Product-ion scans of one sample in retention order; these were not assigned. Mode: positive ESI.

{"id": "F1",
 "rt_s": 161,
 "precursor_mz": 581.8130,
 "mz": [70.013, 86.012, 86.049, 127.047, 143.046, 143.082, 155.048, 171.045, 171.082, 183.119, 211.118, 268.109, 268.145, 286.123, 353.206, 381.202, 382.205, 410.230, 411.719, 412.221, 438.228, 440.230, 442.233, 496.758, 497.259, 497.761, 555.286, 556.289],
 "intensity": [5, 12, 6, 5, 13, 29, 14, 32, 8, 25, 6, 9, 5, 5, 21, 10, 4, 7, 33, 16, 10, 8, 4, 100, 57, 18, 31, 10]}

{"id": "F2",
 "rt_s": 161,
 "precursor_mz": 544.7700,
 "mz": [72.030, 86.012, 86.048, 120.040, 129.063, 143.045, 143.081, 155.047, 157.064, 171.045, 177.072, 205.070, 214.094, 225.136, 242.092, 244.143, 256.144, 301.170, 313.171, 327.188, 331.140, 357.128, 372.212, 398.266, 442.721, 443.222, 443.724, 528.311],
 "intensity": [7, 26, 9, 33, 35, 17, 7, 8, 29, 34, 50, 8, 8, 8, 11, 19, 10, 19, 19, 9, 7, 7, 17, 9, 100, 50, 14, 11]}

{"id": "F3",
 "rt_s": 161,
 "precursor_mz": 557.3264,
 "mz": [70.013, 72.029, 86.012, 86.049, 120.040, 127.048, 136.038, 143.082, 155.047, 171.046, 171.118, 172.121, 189.058, 190.062, 199.117, 200.120, 215.114, 244.107, 245.092, 256.145, 257.147, 272.141, 276.101, 283.125, 341.240, 342.244, 369.238, 385.198],
 "intensity": [8, 6, 10, 7, 8, 6, 10, 10, 12, 11, 44, 4, 89, 8, 49, 6, 31, 7, 34, 100, 13, 9, 5, 5, 25, 5, 9, 21]}

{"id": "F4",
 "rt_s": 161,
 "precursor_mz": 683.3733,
 "mz": [86.012, 155.047, 169.102, 171.045, 171.118, 197.100, 199.117, 205.055, 229.131, 256.145, 257.148, 318.114, 319.117, 339.190, 341.241, 343.184, 367.185, 369.238, 399.214, 513.262, 514.266, 683.373],
 "intensity": [6, 5, 4, 17, 12, 4, 16, 5, 6, 48, 4, 100, 10, 7, 15, 6, 7, 8, 8, 27, 7, 4]}

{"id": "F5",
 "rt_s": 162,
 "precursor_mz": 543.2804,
 "mz": [86.012, 86.048, 120.041, 129.063, 143.045, 143.082, 155.048, 157.064, 171.045, 171.082, 177.072, 189.059, 211.119, 214.092, 225.135, 233.105, 242.090, 244.143, 256.145, 261.103, 301.171, 313.171, 327.188, 372.214, 398.267, 442.721, 443.222, 528.309],
 "intensity": [30, 16, 37, 56, 25, 16, 24, 49, 43, 12, 50, 17, 12, 12, 13, 19, 15, 15, 17, 16, 27, 26, 14, 19, 19, 100, 49, 13]}

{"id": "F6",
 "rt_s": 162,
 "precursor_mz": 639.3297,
 "mz": [86.049, 155.047, 171.045, 173.025, 183.120, 258.125, 268.110, 286.122, 353.205, 381.203, 411.719, 412.221, 438.228, 440.232, 496.758, 497.260, 497.762, 498.261, 555.287, 556.290, 612.310, 613.314, 639.330],
 "intensity": [13, 5, 13, 4, 10, 9, 5, 10, 13, 8, 23, 11, 6, 5, 100, 56, 16, 4, 19, 5, 39, 13, 9]}

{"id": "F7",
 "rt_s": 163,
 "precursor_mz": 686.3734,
 "mz": [86.013, 143.045, 155.047, 171.045, 171.118, 199.117, 205.056, 242.092, 256.145, 257.148, 318.115, 319.118, 341.241, 359.180, 369.239, 513.261, 583.792, 686.373],
 "intensity": [6, 5, 6, 18, 10, 15, 4, 6, 48, 7, 100, 15, 15, 6, 9, 7, 5, 9]}

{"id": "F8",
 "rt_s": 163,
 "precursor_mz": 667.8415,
 "mz": [86.049, 127.048, 155.047, 171.045, 173.061, 183.120, 211.118, 226.095, 254.129, 258.124, 268.146, 272.141, 311.192, 329.167, 339.190, 353.205, 368.219, 396.214, 440.234, 493.271, 525.270, 525.771, 526.272, 539.316, 592.343, 612.310, 665.363, 667.842],
 "intensity": [15, 13, 29, 18, 16, 33, 10, 24, 18, 11, 13, 48, 26, 50, 15, 17, 15, 29, 24, 14, 100, 61, 20, 27, 20, 24, 25, 13]}

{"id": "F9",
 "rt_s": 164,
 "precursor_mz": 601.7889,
 "mz": [86.012, 102.011, 141.030, 143.045, 159.043, 171.045, 187.042, 244.143, 286.085, 288.138, 301.170, 371.182, 399.178, 414.226, 415.229, 508.262, 508.754, 509.255, 509.756, 510.257, 561.301],
 "intensity": [16, 5, 11, 12, 28, 17, 14, 14, 34, 14, 7, 10, 8, 49, 12, 5, 100, 60, 18, 4, 5]}

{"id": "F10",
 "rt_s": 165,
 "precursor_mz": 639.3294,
 "mz": [86.012, 86.049, 143.045, 155.047, 171.045, 173.025, 183.120, 189.059, 229.131, 244.107, 258.125, 268.110, 286.122, 353.206, 381.204, 411.720, 412.220, 438.229, 440.233, 496.758, 497.259, 497.761, 555.285, 612.310, 613.313, 636.334, 637.331, 639.334],
 "intensity": [7, 17, 7, 11, 18, 5, 12, 6, 7, 12, 11, 7, 11, 17, 9, 27, 11, 6, 8, 100, 59, 18, 19, 45, 13, 7, 6, 8]}

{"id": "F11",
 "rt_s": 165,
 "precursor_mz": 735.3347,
 "mz": [86.013, 120.040, 127.047, 143.045, 155.048, 171.045, 177.072, 188.073, 189.058, 214.093, 242.092, 290.118, 357.128, 361.159, 414.155, 418.195, 432.166, 446.198, 513.227, 531.238, 532.241, 533.244, 735.335],
 "intensity": [7, 7, 4, 4, 7, 25, 6, 6, 25, 6, 29, 9, 29, 7, 8, 8, 4, 7, 11, 100, 27, 6, 11]}

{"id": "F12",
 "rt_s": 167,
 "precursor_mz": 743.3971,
 "mz": [86.012, 129.064, 157.064, 171.045, 189.059, 225.136, 256.145, 285.174, 299.192, 313.172, 314.175, 318.115, 319.118, 324.214, 327.189, 398.267, 399.270, 426.264, 427.266, 431.206, 743.398],
 "intensity": [5, 5, 8, 9, 17, 7, 7, 6, 7, 35, 6, 100, 15, 6, 19, 29, 7, 27, 7, 4, 12]}

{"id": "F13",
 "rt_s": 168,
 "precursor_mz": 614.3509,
 "mz": [72.030, 86.012, 86.049, 129.064, 157.064, 171.045, 174.093, 189.058, 190.061, 197.137, 211.118, 214.093, 225.135, 228.110, 256.145, 270.161, 285.174, 299.191, 313.172, 314.175, 324.213, 327.188, 328.192, 381.238, 398.267, 399.270, 426.263, 427.266],
 "intensity": [8, 7, 7, 24, 34, 7, 7, 100, 9, 15, 10, 12, 21, 10, 19, 6, 13, 18, 64, 11, 13, 33, 7, 7, 43, 11, 30, 8]}

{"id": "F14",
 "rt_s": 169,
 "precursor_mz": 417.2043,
 "mz": [70.013, 116.030, 120.040, 127.048, 128.051, 155.048, 156.050, 217.108, 263.120, 302.134],
 "intensity": [13, 13, 17, 95, 7, 100, 8, 8, 9, 7]}

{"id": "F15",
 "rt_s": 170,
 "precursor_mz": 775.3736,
 "mz": [86.012, 120.041, 171.045, 189.059, 260.104, 261.107, 268.109, 417.172, 496.758, 674.318, 773.393],
 "intensity": [5, 10, 11, 4, 100, 13, 5, 14, 6, 8, 7]}

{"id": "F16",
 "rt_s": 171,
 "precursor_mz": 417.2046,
 "mz": [70.013, 72.029, 86.049, 116.030, 120.040, 127.048, 128.052, 129.063, 155.048, 156.050, 157.063, 166.054, 217.109, 263.119, 264.121, 302.134, 320.145],
 "intensity": [28, 5, 4, 6, 16, 91, 5, 6, 82, 6, 4, 6, 7, 100, 12, 4, 27]}

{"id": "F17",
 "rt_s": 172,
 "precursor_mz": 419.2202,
 "mz": [70.013, 86.048, 116.029, 120.040, 127.048, 128.051, 129.064, 155.048, 156.050, 157.063, 166.055, 217.108, 263.120, 264.122, 303.119, 320.146, 321.148],
 "intensity": [27, 5, 6, 13, 76, 7, 7, 63, 5, 6, 6, 5, 100, 17, 5, 23, 5]}

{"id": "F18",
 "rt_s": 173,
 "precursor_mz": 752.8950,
 "mz": [143.083, 155.047, 171.045, 173.061, 189.059, 229.131, 270.126, 271.129, 286.122, 318.116, 339.189, 343.148, 367.188, 385.197, 399.213, 413.231, 414.233, 428.241, 438.228, 456.239, 466.257, 484.272, 525.271, 525.771, 612.311, 669.332, 733.429, 752.896],
 "intensity": [17, 24, 19, 19, 23, 22, 84, 15, 20, 18, 18, 32, 30, 25, 18, 100, 32, 49, 14, 30, 15, 15, 69, 35, 17, 33, 24, 30]}

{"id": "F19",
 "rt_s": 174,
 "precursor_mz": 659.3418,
 "mz": [70.013, 171.081, 217.108, 245.092, 246.096, 268.146, 387.229, 392.171, 489.230, 490.233],
 "intensity": [5, 4, 21, 100, 12, 11, 4, 7, 18, 5]}

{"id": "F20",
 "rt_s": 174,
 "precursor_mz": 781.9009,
 "mz": [86.049, 258.125, 286.122, 353.205, 354.191, 381.203, 401.158, 430.185, 440.170, 458.181, 459.184, 496.759, 497.259, 497.762, 525.264, 526.262, 543.275, 544.276, 553.261, 553.299, 555.309, 556.307, 571.270, 572.274, 612.310, 613.313, 639.331, 781.900],
 "intensity": [32, 41, 65, 21, 17, 18, 20, 35, 16, 98, 25, 87, 56, 18, 36, 14, 86, 25, 23, 20, 98, 26, 100, 38, 71, 25, 14, 99]}

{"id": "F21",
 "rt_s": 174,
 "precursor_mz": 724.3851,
 "mz": [86.049, 143.082, 171.045, 171.082, 211.155, 212.077, 258.124, 286.121, 286.159, 343.148, 344.152, 353.206, 369.202, 381.204, 410.231, 411.718, 428.242, 429.244, 438.227, 456.239, 457.240, 496.758, 497.262, 497.760, 555.286, 612.310, 613.314, 724.387],
 "intensity": [14, 31, 16, 25, 20, 13, 13, 31, 29, 68, 13, 13, 16, 14, 15, 14, 88, 21, 14, 53, 13, 98, 100, 18, 20, 42, 15, 45]}

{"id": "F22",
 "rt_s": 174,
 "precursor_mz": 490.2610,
 "mz": [70.013, 72.029, 86.049, 116.030, 120.041, 127.048, 128.050, 129.064, 136.039, 143.082, 155.048, 156.050, 166.055, 167.050, 171.081, 183.120, 200.111, 215.114, 217.108, 228.111, 229.131, 235.121, 263.119, 264.122, 303.119, 320.146, 321.149, 429.205],
 "intensity": [24, 5, 6, 7, 11, 72, 6, 4, 21, 35, 71, 6, 6, 6, 15, 5, 8, 7, 5, 5, 36, 5, 100, 17, 8, 47, 7, 9]}

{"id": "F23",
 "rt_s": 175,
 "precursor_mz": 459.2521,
 "mz": [70.013, 86.012, 86.049, 98.015, 120.041, 121.044, 126.016, 127.048, 143.045, 155.047, 157.063, 169.102, 171.045, 177.072, 197.101, 242.091, 256.145, 260.104, 263.119, 264.122, 284.143, 317.130, 341.133, 360.180, 361.184, 426.228, 430.186, 454.224],
 "intensity": [33, 10, 7, 6, 65, 6, 10, 13, 21, 14, 7, 32, 52, 41, 19, 7, 9, 23, 100, 15, 15, 8, 7, 73, 16, 19, 20, 18]}

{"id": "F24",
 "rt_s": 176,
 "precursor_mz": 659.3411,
 "mz": [70.013, 171.081, 217.109, 245.092, 246.095, 268.146, 387.229, 392.173, 489.231, 490.234],
 "intensity": [5, 5, 24, 100, 12, 10, 4, 6, 18, 5]}

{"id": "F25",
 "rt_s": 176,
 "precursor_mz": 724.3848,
 "mz": [86.048, 143.082, 171.045, 171.082, 211.155, 239.154, 286.121, 286.159, 343.148, 344.151, 353.206, 354.190, 410.231, 411.718, 412.219, 428.242, 429.247, 438.227, 456.239, 457.241, 496.758, 497.262, 497.761, 555.287, 612.310, 613.314, 638.837, 724.386],
 "intensity": [14, 33, 18, 25, 21, 17, 32, 20, 81, 13, 15, 19, 16, 16, 11, 98, 23, 14, 54, 16, 100, 73, 19, 17, 35, 12, 13, 55]}

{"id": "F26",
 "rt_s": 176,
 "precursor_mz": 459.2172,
 "mz": [70.013, 86.012, 86.048, 120.041, 126.016, 127.048, 143.046, 155.048, 169.102, 170.106, 171.045, 177.072, 197.101, 229.131, 242.093, 256.145, 260.104, 263.120, 264.122, 284.142, 317.130, 360.180, 361.183, 412.176, 426.228, 430.186, 431.188, 454.222],
 "intensity": [21, 6, 7, 37, 9, 7, 8, 8, 38, 5, 28, 41, 33, 8, 6, 8, 23, 75, 13, 12, 9, 100, 21, 5, 13, 24, 5, 20]}

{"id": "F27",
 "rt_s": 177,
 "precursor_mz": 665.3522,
 "mz": [86.012, 86.049, 136.038, 143.082, 155.048, 171.045, 173.061, 197.101, 212.077, 229.131, 240.076, 242.128, 243.112, 244.110, 249.138, 250.142, 258.089, 260.140, 277.136, 354.153, 371.181, 372.168, 389.193, 406.188, 440.244, 582.805, 583.306, 665.351],
 "intensity": [16, 20, 73, 26, 23, 52, 28, 15, 52, 100, 50, 44, 51, 27, 91, 18, 32, 31, 69, 18, 20, 21, 18, 29, 41, 45, 17, 15]}

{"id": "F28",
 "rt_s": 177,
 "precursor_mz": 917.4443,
 "mz": [171.045, 188.074, 256.145, 260.104, 284.142, 317.130, 375.155, 430.185, 431.188, 460.249, 488.246, 713.349, 714.352, 917.444],
 "intensity": [7, 5, 5, 15, 6, 4, 5, 100, 20, 8, 8, 22, 9, 29]}

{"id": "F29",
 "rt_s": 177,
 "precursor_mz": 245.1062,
 "mz": [70.013, 98.015, 103.010, 120.041, 121.043, 153.031, 154.039, 155.044, 172.080, 217.108, 245.106],
 "intensity": [13, 19, 8, 89, 7, 14, 100, 6, 17, 7, 9]}

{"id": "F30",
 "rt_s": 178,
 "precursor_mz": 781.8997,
 "mz": [86.048, 155.047, 171.045, 189.058, 241.096, 244.107, 258.123, 286.121, 355.148, 401.158, 411.720, 430.185, 458.182, 469.222, 496.759, 497.263, 497.760, 525.261, 543.273, 544.279, 553.258, 555.307, 556.311, 571.271, 572.273, 612.314, 613.314, 781.905],
 "intensity": [25, 18, 24, 20, 16, 72, 22, 50, 20, 48, 17, 32, 59, 21, 60, 28, 18, 28, 89, 27, 22, 77, 28, 100, 30, 51, 20, 46]}

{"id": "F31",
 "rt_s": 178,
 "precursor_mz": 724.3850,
 "mz": [86.049, 143.082, 155.047, 171.045, 171.082, 211.154, 229.131, 244.107, 270.127, 284.144, 286.123, 301.133, 343.148, 369.202, 410.231, 428.242, 429.244, 438.227, 456.237, 496.758, 497.260, 522.217, 555.286, 612.309, 638.837, 639.341, 639.838, 724.388],
 "intensity": [20, 45, 30, 47, 31, 17, 19, 36, 17, 16, 32, 22, 58, 19, 16, 76, 17, 14, 40, 82, 54, 25, 14, 31, 100, 64, 26, 41]}

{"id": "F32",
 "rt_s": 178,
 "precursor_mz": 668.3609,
 "mz": [86.013, 86.049, 116.030, 136.038, 143.045, 143.081, 171.045, 171.082, 173.061, 212.078, 229.131, 230.133, 240.076, 243.114, 244.107, 249.139, 256.144, 277.137, 284.143, 399.177, 440.243, 441.247, 496.760, 582.804, 583.305, 583.806, 584.306, 668.357],
 "intensity": [11, 10, 12, 8, 8, 20, 40, 7, 24, 34, 55, 7, 8, 11, 7, 14, 9, 10, 14, 9, 45, 11, 9, 100, 63, 26, 7, 9]}

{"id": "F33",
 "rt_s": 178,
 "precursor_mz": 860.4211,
 "mz": [70.013, 120.040, 127.048, 155.047, 171.045, 188.074, 189.058, 203.076, 244.110, 256.145, 260.103, 284.144, 286.122, 318.126, 341.166, 373.161, 374.163, 375.158, 401.172, 430.184, 431.187, 460.246, 488.247, 656.326, 657.329, 857.443, 858.452, 860.419],
 "intensity": [5, 5, 7, 13, 13, 9, 7, 20, 6, 8, 13, 8, 5, 7, 6, 100, 21, 8, 8, 18, 5, 9, 11, 21, 9, 5, 6, 32]}

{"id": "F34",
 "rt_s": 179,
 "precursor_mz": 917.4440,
 "mz": [171.045, 188.074, 256.144, 260.104, 268.146, 284.142, 290.132, 317.130, 318.130, 339.189, 375.157, 430.186, 431.188, 460.249, 488.245, 496.273, 509.267, 577.260, 578.264, 628.346, 656.340, 713.349, 714.351, 917.444],
 "intensity": [11, 5, 5, 28, 6, 7, 4, 5, 8, 13, 5, 100, 20, 8, 8, 5, 5, 15, 5, 5, 7, 21, 7, 23]}

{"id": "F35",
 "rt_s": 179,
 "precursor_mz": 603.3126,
 "mz": [70.013, 86.012, 120.041, 127.047, 143.045, 143.082, 155.047, 171.045, 173.062, 177.071, 229.131, 263.119, 264.122, 268.108, 286.158, 320.145, 321.149, 399.214, 417.204, 433.200, 434.205],
 "intensity": [6, 5, 4, 7, 5, 6, 18, 21, 4, 5, 24, 100, 15, 6, 6, 29, 5, 19, 7, 73, 18]}

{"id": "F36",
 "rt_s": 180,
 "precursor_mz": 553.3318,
 "mz": [70.013, 86.049, 120.041, 127.048, 155.048, 155.084, 183.084, 200.112, 228.111, 229.131, 230.135, 286.160, 325.171, 326.193, 327.196, 553.332],
 "intensity": [9, 5, 5, 8, 16, 5, 4, 27, 7, 87, 12, 8, 6, 100, 19, 6]}

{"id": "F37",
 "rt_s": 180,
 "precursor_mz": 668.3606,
 "mz": [70.014, 86.012, 86.049, 116.030, 120.040, 127.048, 143.046, 143.081, 155.047, 171.045, 173.061, 189.059, 212.077, 229.131, 256.148, 272.140, 284.142, 399.179, 399.214, 440.245, 441.247, 496.760, 582.803, 583.305, 583.807, 584.309, 612.314, 668.365],
 "intensity": [10, 15, 14, 21, 11, 9, 15, 24, 13, 47, 41, 10, 27, 49, 11, 13, 23, 11, 11, 43, 11, 12, 100, 69, 27, 10, 9, 15]}

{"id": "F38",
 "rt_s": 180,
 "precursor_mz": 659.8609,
 "mz": [86.013, 86.049, 116.029, 143.045, 143.082, 155.047, 171.045, 171.082, 173.061, 189.059, 244.108, 245.091, 256.144, 284.143, 341.168, 399.178, 474.760, 488.761, 489.259, 490.226, 517.272, 537.301, 574.806, 575.307, 575.807, 576.310, 612.309, 659.863],
 "intensity": [13, 10, 11, 15, 27, 6, 36, 10, 29, 5, 5, 7, 12, 15, 7, 15, 7, 9, 7, 12, 6, 9, 100, 74, 26, 7, 5, 7]}

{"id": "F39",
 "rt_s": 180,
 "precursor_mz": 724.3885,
 "mz": [86.048, 143.083, 155.048, 171.045, 171.082, 173.061, 189.058, 226.095, 229.131, 244.108, 256.147, 270.127, 284.142, 286.121, 286.156, 301.134, 343.150, 399.213, 428.243, 496.756, 497.263, 539.313, 555.310, 612.311, 638.838, 639.340, 639.839, 721.425],
 "intensity": [33, 40, 42, 70, 19, 19, 23, 20, 30, 50, 21, 19, 26, 30, 25, 31, 27, 21, 39, 34, 42, 21, 29, 23, 100, 72, 39, 22]}

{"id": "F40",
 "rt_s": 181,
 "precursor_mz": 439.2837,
 "mz": [70.013, 86.049, 116.029, 183.120, 184.123, 211.118, 212.122, 229.131, 230.134, 324.214, 326.193, 439.285],
 "intensity": [17, 14, 19, 100, 12, 84, 11, 31, 4, 10, 8, 5]}

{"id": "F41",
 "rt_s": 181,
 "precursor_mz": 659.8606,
 "mz": [86.012, 86.049, 116.029, 120.041, 143.046, 143.082, 169.066, 171.045, 171.082, 173.061, 227.079, 256.145, 284.143, 341.168, 344.169, 345.172, 399.177, 454.260, 488.760, 489.261, 491.245, 517.272, 537.301, 574.807, 575.308, 575.809, 576.308, 612.309],
 "intensity": [9, 7, 8, 5, 9, 24, 6, 40, 8, 26, 6, 11, 15, 5, 28, 5, 8, 5, 9, 6, 5, 7, 8, 100, 71, 23, 6, 5]}

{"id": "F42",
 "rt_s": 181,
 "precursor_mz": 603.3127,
 "mz": [70.013, 86.012, 86.048, 120.040, 127.048, 143.045, 143.081, 155.047, 171.045, 189.060, 229.131, 263.119, 264.122, 268.110, 320.145, 321.148, 399.213, 433.200, 434.202],
 "intensity": [8, 6, 5, 5, 7, 7, 7, 21, 22, 4, 11, 100, 16, 6, 29, 5, 12, 81, 19]}

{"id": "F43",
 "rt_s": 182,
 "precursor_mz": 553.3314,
 "mz": [70.013, 86.049, 120.042, 127.048, 129.063, 155.047, 155.084, 156.049, 183.119, 200.112, 228.111, 229.131, 230.133, 268.147, 286.159, 325.172, 326.193, 327.195, 553.331],
 "intensity": [12, 7, 5, 22, 5, 38, 4, 4, 6, 26, 9, 100, 13, 4, 13, 9, 93, 18, 8]}

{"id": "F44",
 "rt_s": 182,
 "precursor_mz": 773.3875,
 "mz": [116.030, 143.047, 155.048, 171.045, 173.061, 188.074, 189.058, 256.144, 263.118, 284.142, 286.122, 287.124, 375.155, 460.249, 461.256, 488.246, 569.292, 570.294, 773.384],
 "intensity": [8, 6, 8, 30, 14, 11, 5, 10, 6, 12, 100, 16, 9, 12, 4, 14, 18, 5, 8]}

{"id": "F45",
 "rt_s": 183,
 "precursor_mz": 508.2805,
 "mz": [70.013, 120.041, 129.064, 136.039, 137.042, 147.078, 155.047, 183.120, 217.108, 218.112, 226.131, 229.130, 233.105, 240.148, 244.143, 245.107, 245.145, 252.114, 261.103, 304.677, 337.210, 338.211, 365.206, 366.207, 399.194, 426.747, 484.286, 508.281],
 "intensity": [26, 33, 20, 100, 10, 17, 35, 27, 72, 10, 17, 11, 36, 13, 100, 37, 11, 26, 36, 17, 67, 13, 48, 10, 11, 14, 11, 14]}

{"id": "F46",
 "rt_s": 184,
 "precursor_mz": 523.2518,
 "mz": [70.013, 86.049, 116.029, 120.041, 121.043, 129.064, 136.038, 137.042, 155.048, 169.101, 171.045, 183.120, 197.100, 213.099, 217.108, 218.111, 233.106, 234.109, 235.120, 245.106, 246.108, 261.103, 262.106, 263.119, 264.121, 360.180, 408.184, 523.249],
 "intensity": [30, 8, 31, 60, 7, 10, 100, 11, 11, 16, 6, 7, 12, 9, 71, 13, 52, 8, 9, 44, 7, 55, 7, 99, 14, 14, 13, 12]}

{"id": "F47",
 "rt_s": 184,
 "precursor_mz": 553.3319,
 "mz": [70.013, 86.049, 110.029, 120.040, 127.048, 129.063, 136.039, 155.048, 155.083, 169.102, 183.083, 183.119, 188.042, 195.086, 200.112, 201.112, 223.083, 228.112, 229.131, 230.134, 263.120, 268.147, 286.159, 325.170, 326.193, 327.196, 360.180, 553.330],
 "intensity": [18, 9, 6, 9, 16, 7, 5, 32, 6, 5, 5, 8, 5, 7, 31, 5, 7, 6, 97, 11, 26, 5, 13, 6, 100, 19, 20, 5]}

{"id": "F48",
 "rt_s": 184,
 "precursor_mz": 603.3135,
 "mz": [70.013, 86.012, 86.049, 120.040, 127.047, 129.063, 143.045, 143.082, 155.047, 156.046, 171.045, 173.059, 177.072, 183.120, 189.058, 199.079, 201.095, 211.119, 217.109, 227.077, 229.131, 263.119, 264.122, 268.109, 284.140, 320.145, 433.201, 434.205],
 "intensity": [27, 8, 20, 21, 23, 9, 12, 24, 38, 8, 40, 8, 7, 18, 8, 12, 8, 9, 8, 8, 13, 100, 22, 9, 8, 25, 52, 15]}

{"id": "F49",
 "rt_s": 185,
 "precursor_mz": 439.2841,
 "mz": [70.013, 86.049, 98.016, 116.030, 183.120, 184.123, 211.118, 212.121, 229.131, 324.215, 326.193, 439.283],
 "intensity": [19, 16, 4, 19, 100, 12, 83, 11, 31, 10, 9, 7]}

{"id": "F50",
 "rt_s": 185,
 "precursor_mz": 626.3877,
 "mz": [70.013, 155.047, 168.045, 183.120, 186.058, 211.118, 231.146, 266.094, 268.147, 283.122, 286.123, 302.132, 310.197, 350.205, 351.190, 352.193, 368.219, 378.202, 379.187, 396.215, 441.301, 450.264, 478.260, 495.290, 608.376, 623.033, 624.035, 626.388],
 "intensity": [17, 26, 20, 77, 15, 36, 15, 60, 23, 34, 14, 17, 14, 20, 100, 20, 29, 19, 39, 26, 19, 14, 14, 24, 35, 79, 22, 28]}

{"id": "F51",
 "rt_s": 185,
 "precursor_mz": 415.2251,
 "mz": [70.013, 86.049, 120.042, 159.059, 183.120, 188.041, 189.046, 205.071, 211.118, 302.134, 303.137, 415.226],
 "intensity": [24, 10, 4, 8, 9, 34, 5, 25, 6, 100, 20, 5]}

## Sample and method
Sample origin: Paenibacillus peoriae
Acquired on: impact HD
Setting: growth temperature 30 C
Extract: methanol
Medium: DSMZ medium 514
Strain: DSM 8320
Data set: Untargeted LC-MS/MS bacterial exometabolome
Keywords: Natural products
MassIVE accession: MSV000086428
